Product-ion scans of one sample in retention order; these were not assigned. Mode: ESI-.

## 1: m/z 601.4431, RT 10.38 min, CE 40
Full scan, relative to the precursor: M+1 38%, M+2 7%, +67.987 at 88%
#MZ, I
78.9578, 15
152.9971, 2
209.0821, 5
255.2054, 3
255.2331, 100
300.9649, 3
301.0066, 8
323.2207, 84
533.4555, 34

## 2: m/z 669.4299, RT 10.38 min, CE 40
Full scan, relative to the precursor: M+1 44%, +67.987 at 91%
#MZ, I
78.9584, 4
112.9845, 19
152.9963, 4
162.8103, 2
165.8179, 2
255.2049, 4
255.2330, 100
300.9695, 9
301.0131, 9
323.1788, 3
323.2204, 82
323.3376, 4
391.2269, 7
533.4565, 22

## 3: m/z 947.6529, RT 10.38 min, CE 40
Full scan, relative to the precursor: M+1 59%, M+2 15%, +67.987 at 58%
#MZ, I
67.9516, 6
88.0591, 6
100.0113, 6
239.1156, 7
255.2330, 100
300.9806, 48
302.3107, 6
323.2198, 52
533.4551, 40
711.3043, 16

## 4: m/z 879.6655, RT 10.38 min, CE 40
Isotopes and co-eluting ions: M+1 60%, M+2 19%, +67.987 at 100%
#MZ, I
66.9494, 7
103.0456, 7
133.1215, 8
255.2332, 100
300.9637, 17
301.0069, 48
323.2212, 51
533.4584, 58
711.9166, 14
712.0433, 9
766.7952, 8
823.7645, 10

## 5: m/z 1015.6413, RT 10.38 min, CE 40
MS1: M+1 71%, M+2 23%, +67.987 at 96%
#MZ, I
72.8874, 8
112.9850, 14
142.9450, 11
159.1630, 10
239.0838, 9
255.2331, 71
300.9933, 100
301.0202, 10
303.2925, 9
323.2252, 39
419.7036, 11
516.3434, 10
533.4566, 16
712.4627, 28
921.4805, 11

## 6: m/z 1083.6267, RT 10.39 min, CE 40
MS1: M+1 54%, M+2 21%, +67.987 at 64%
#MZ, I
112.9851, 17
255.2333, 100
300.9471, 21
301.0017, 65
301.0619, 16
323.2250, 42
393.9315, 15
533.4639, 26
550.4213, 16
669.4390, 19
712.4036, 14
816.4471, 15
1035.1418, 16

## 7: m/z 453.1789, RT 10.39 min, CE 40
#MZ, I
112.9845, 100
146.9601, 5
174.9554, 7
180.9724, 21
248.9605, 39
300.9815, 4
316.9487, 5
385.1910, 18

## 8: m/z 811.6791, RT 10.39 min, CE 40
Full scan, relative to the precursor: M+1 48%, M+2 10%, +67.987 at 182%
#MZ, I
96.8727, 8
107.0693, 8
162.8272, 8
175.0065, 8
216.0971, 73
255.2334, 100
300.9696, 10
301.0047, 18
533.4550, 79
722.2020, 9

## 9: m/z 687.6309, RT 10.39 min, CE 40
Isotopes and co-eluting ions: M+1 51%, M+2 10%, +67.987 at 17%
#MZ, I
74.9441, 12
78.0919, 13
103.9300, 13
198.1745, 13
255.2356, 39
300.9877, 100
370.3671, 14
432.2751, 12

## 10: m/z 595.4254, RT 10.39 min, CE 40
#MZ, I
112.9844, 100
180.9723, 14
248.9607, 19
255.2329, 43
300.9880, 5
323.1760, 2
323.2201, 46
391.2076, 11
459.1977, 10
595.4258, 46

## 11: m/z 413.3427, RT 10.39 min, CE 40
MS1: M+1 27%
#MZ, I
66.8838, 1
109.0654, 4
124.9251, 1
240.9921, 2
300.9837, 18
348.8181, 2
352.9979, 1
355.3057, 5
357.3225, 6
369.3259, 3
379.3065, 2
396.0918, 2
397.3118, 15
413.3426, 100

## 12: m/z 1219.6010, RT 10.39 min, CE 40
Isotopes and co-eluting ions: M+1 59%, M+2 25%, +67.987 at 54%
#MZ, I
98.0693, 16
255.2325, 56
300.9628, 35
301.0050, 100
323.2229, 29
497.1942, 16
669.4265, 17
709.9333, 34
934.7485, 17
979.7722, 17

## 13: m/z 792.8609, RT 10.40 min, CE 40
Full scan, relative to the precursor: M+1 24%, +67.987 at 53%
#MZ, I
88.8681, 35
137.0166, 32
176.0307, 35
190.1111, 31
255.2360, 60
300.9713, 100
301.0121, 65
491.2523, 36
711.3806, 50

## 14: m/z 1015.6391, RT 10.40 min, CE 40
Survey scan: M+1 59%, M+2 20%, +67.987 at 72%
#MZ, I
79.9118, 13
112.9856, 18
116.9620, 11
156.8749, 12
242.2205, 12
255.2333, 100
301.0052, 58
323.2212, 60
324.3068, 12
533.4662, 33
710.4370, 19
722.5204, 12

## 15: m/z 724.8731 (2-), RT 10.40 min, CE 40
#MZ, I
103.2446, 9
107.2990, 11
112.9847, 24
144.9454, 9
154.5777, 11
171.1015, 33
174.9553, 12
215.8710, 100
241.0138, 14
255.2325, 36
271.5465, 9
300.9753, 22
301.0090, 12
316.9475, 15
330.7947, 9
411.3862, 12
1001.8819, 10
1201.4303, 12

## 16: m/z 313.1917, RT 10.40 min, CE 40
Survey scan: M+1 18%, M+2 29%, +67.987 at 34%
#MZ, I
74.9899, 12
91.0210, 49
93.0013, 4
174.9577, 2
252.9906, 3
255.2329, 34
264.9898, 4
267.2725, 5
268.0659, 2
273.0006, 3
283.2677, 5
292.9842, 4
300.9884, 25
313.1919, 100

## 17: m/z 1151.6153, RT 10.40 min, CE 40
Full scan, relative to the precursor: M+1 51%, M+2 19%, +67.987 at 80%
#MZ, I
98.9089, 8
112.9850, 10
255.2339, 35
300.9936, 100
310.2674, 8
323.2242, 24
361.3800, 8
714.1686, 25

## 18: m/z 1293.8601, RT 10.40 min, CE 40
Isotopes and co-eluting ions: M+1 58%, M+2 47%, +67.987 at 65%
#MZ, I
217.1046, 31
217.1252, 40
217.1470, 12
255.2333, 100
300.9365, 14
300.9915, 94
301.0432, 11
323.2198, 38
329.8466, 11
533.4548, 45
629.5766, 12
714.1940, 21
879.6724, 12
1277.4438, 14

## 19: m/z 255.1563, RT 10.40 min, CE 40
#MZ, I
215.0138, 74
215.0403, 100

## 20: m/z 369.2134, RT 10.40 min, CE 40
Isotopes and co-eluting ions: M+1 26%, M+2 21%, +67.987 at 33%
#MZ, I
164.9274, 6
166.9390, 4
255.2332, 24
263.7249, 3
301.0074, 15
311.2109, 9
313.2239, 45
323.3368, 10
327.2043, 4
341.2187, 57
348.9947, 4
355.1894, 3
369.2138, 100

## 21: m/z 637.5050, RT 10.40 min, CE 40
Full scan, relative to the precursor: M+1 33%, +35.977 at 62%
#MZ, I
125.0171, 57
134.0039, 57
138.1371, 62
251.8641, 64
300.9808, 100
301.0210, 57
533.5381, 70

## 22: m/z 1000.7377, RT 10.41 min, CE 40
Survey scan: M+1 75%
#MZ, I
78.9580, 9
152.9956, 4
279.1968, 3
279.2331, 100
279.2684, 3
301.0047, 7
1000.7394, 65

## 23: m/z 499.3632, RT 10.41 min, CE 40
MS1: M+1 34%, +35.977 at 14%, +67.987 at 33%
#MZ, I
54.9255, 6
65.9799, 6
69.8955, 7
125.0962, 100
135.1714, 6
158.9784, 16
185.2283, 7
187.0973, 34
243.1267, 27
255.2326, 76
261.1376, 21
300.9750, 35
301.0166, 15
345.8748, 8
431.3892, 35
499.3659, 74

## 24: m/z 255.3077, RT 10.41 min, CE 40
#MZ, I
255.1531, 1
255.1909, 3
255.2047, 4
255.2328, 100

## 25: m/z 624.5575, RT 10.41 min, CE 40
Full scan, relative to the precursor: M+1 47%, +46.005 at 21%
#MZ, I
202.0345, 9
281.2895, 26
300.9819, 56
472.6898, 10
624.5589, 100

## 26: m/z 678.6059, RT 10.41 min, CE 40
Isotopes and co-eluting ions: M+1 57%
#MZ, I
119.8524, 17
287.2556, 16
300.9509, 20
300.9720, 17
301.0087, 36
335.3355, 43
359.7472, 20
409.3833, 18
678.6119, 100

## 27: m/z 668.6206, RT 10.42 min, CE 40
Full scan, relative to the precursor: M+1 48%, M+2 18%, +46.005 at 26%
#MZ, I
255.2347, 8
300.9770, 26
312.8883, 5
323.3371, 23
337.3492, 6
369.3428, 16
412.3914, 7
668.6213, 100

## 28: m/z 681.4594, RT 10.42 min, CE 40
#MZ, I
73.0292, 12
130.1320, 13
187.9893, 12
205.9353, 13
253.2206, 16
300.9921, 100
337.3535, 35
338.3582, 53
384.3597, 21

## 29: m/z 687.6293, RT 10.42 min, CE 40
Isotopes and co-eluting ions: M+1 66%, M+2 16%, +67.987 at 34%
#MZ, I
58.8954, 16
197.7876, 19
255.2369, 58
300.9876, 100
396.2435, 19
427.1878, 20

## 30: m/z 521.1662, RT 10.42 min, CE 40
#MZ, I
112.9845, 100
146.9603, 3
174.9557, 5
180.9723, 16
216.1278, 5
248.9604, 44
316.9476, 13
385.1912, 8

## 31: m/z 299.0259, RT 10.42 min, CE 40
#MZ, I
66.9897, 3
79.9563, 5
86.0084, 3
105.0444, 3
149.0101, 3
150.9882, 24
152.9692, 4
208.9777, 5
209.7883, 3
214.9792, 39
238.9934, 5
251.2410, 5
253.2538, 50
266.9622, 15
268.9457, 3
278.9887, 10
282.9951, 58
299.0257, 100

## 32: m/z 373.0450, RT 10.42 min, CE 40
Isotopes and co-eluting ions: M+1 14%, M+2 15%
#MZ, I
110.9757, 5
208.9758, 31
225.0070, 47
228.2294, 5
257.1999, 5
261.9837, 5
282.9984, 11
300.9988, 54
332.9980, 6
353.0005, 5
357.0142, 100
358.9985, 14

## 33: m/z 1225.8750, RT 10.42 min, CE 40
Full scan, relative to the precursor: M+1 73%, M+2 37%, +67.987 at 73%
#MZ, I
85.8701, 8
88.8769, 8
114.9704, 9
123.1577, 10
255.2327, 86
300.9952, 100
323.2198, 32
506.9268, 9
533.4574, 41
601.4493, 11
605.2474, 9
712.1588, 15
712.3024, 16

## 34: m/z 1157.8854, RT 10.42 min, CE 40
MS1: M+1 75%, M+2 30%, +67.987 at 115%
#MZ, I
112.9138, 8
161.9204, 10
255.2332, 100
300.9614, 20
301.0028, 76
323.2256, 33
533.4566, 68
711.3173, 18
711.4390, 16
811.6841, 15

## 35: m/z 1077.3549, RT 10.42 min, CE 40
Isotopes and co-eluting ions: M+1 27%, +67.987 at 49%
#MZ, I
131.9890, 21
214.0345, 22
255.2349, 19
300.9308, 25
300.9921, 100
301.0549, 21
583.0590, 19
711.4502, 25
865.6936, 20

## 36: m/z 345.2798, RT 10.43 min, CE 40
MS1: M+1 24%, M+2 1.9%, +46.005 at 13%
#MZ, I
81.0334, 2
122.0377, 1
135.0454, 1
214.9049, 4
300.9787, 1
303.2694, 6
345.2798, 100

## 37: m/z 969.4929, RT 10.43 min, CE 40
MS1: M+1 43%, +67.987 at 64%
#MZ, I
73.8956, 19
300.9865, 100
521.2964, 20
938.9367, 21

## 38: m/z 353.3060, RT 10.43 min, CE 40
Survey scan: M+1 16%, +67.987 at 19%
#MZ, I
66.9712, 2
71.0495, 5
96.9598, 8
114.9244, 2
114.9330, 4
148.9579, 8
183.0139, 6
216.9451, 4
279.2741, 5
300.9852, 11
307.3059, 6
353.3062, 100

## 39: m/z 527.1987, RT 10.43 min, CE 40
#MZ, I
112.9844, 100
152.9964, 2
180.9722, 13
248.9602, 6
255.2048, 2
255.2328, 59
323.1798, 2
323.2202, 61
391.2104, 11
459.2086, 7

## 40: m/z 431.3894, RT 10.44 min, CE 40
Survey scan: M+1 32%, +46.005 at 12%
#MZ, I
81.0334, 2
122.0374, 1
301.0085, 1
387.4021, 1
389.3789, 5
431.3896, 100

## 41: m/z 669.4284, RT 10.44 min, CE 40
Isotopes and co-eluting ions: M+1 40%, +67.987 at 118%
#MZ, I
78.9585, 8
112.9858, 15
127.1123, 4
131.8700, 3
152.9969, 15
158.0515, 3
255.2329, 100
300.9908, 30
323.2201, 73
370.3391, 4
391.2272, 10
519.5812, 5
533.4564, 20

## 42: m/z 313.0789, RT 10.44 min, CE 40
#MZ, I
74.9897, 29
74.9943, 6
91.0210, 100
93.0009, 11
134.8705, 6
244.9845, 6
251.7374, 7
252.9909, 9
255.2345, 43
272.9986, 13
292.9874, 7
300.9782, 35
301.0206, 12

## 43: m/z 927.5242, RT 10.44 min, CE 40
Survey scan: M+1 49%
#MZ, I
177.2214, 35
300.9629, 100
301.0179, 77
470.9738, 35
492.0301, 35
781.4806, 35

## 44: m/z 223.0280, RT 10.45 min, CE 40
#MZ, I
74.9896, 8
93.0003, 2
116.9957, 1
149.0087, 7
154.9946, 1
182.9892, 1
202.9959, 1
206.9967, 4
223.0280, 100

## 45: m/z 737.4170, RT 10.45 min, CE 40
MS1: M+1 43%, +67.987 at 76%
#MZ, I
67.9641, 8
84.0616, 8
85.9614, 9
112.9859, 36
122.8926, 8
134.1668, 9
145.8360, 8
213.2099, 9
255.2327, 100
300.9562, 14
300.9986, 53
323.2198, 91
336.3997, 10
523.4122, 9
533.4605, 14
710.9351, 20

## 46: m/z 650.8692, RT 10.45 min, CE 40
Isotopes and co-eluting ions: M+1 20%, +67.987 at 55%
#MZ, I
143.9686, 23
164.0475, 24
233.2273, 25
277.0340, 23
300.9914, 100
364.3718, 23

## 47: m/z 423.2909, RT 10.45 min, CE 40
#MZ, I
50.9111, 4
78.9537, 7
78.9576, 20
100.8755, 4
152.9948, 46
200.1574, 4
202.0646, 8
203.0711, 38
218.0947, 84
220.0539, 5
255.2350, 10
293.7269, 5
300.9666, 9
301.0079, 23
355.3215, 55
423.2950, 100

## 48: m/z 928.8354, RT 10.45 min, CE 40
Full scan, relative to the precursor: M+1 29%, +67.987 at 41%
#MZ, I
300.9723, 100
301.0159, 70
517.0422, 27
710.0085, 54

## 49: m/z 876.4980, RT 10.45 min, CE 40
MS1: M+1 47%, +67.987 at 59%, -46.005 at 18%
#MZ, I
120.9409, 23
198.7740, 26
281.2522, 29
291.6987, 25
300.9768, 100
301.0327, 34
342.9897, 26
551.6161, 26
697.3182, 27

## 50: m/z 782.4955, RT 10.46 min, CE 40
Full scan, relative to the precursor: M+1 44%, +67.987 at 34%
#MZ, I
78.9585, 30
119.0575, 21
152.9956, 33
255.2362, 100
300.9669, 41
301.0092, 84
510.4510, 23
631.4637, 24
714.5194, 42

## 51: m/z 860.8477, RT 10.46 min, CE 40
#MZ, I
78.9579, 100
96.9696, 37
152.9966, 35
156.8798, 11
159.0929, 14
186.7915, 11
198.0928, 11
223.0040, 12
241.0146, 36
248.8296, 12
279.2376, 50
280.2414, 39
281.2485, 67
282.2561, 34
300.9930, 61
480.4131, 13

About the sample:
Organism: Triticum aestivum
MS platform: Thermo Q Exactive HF-X Orbitrap
Preparation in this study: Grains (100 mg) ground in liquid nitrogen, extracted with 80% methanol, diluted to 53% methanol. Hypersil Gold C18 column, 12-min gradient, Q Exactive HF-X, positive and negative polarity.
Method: negative polarity, C18
Extract: 80% methanol
Material: grain
Strain: Zhengmai 7698
Sample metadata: cultivar: ZM7698
Title: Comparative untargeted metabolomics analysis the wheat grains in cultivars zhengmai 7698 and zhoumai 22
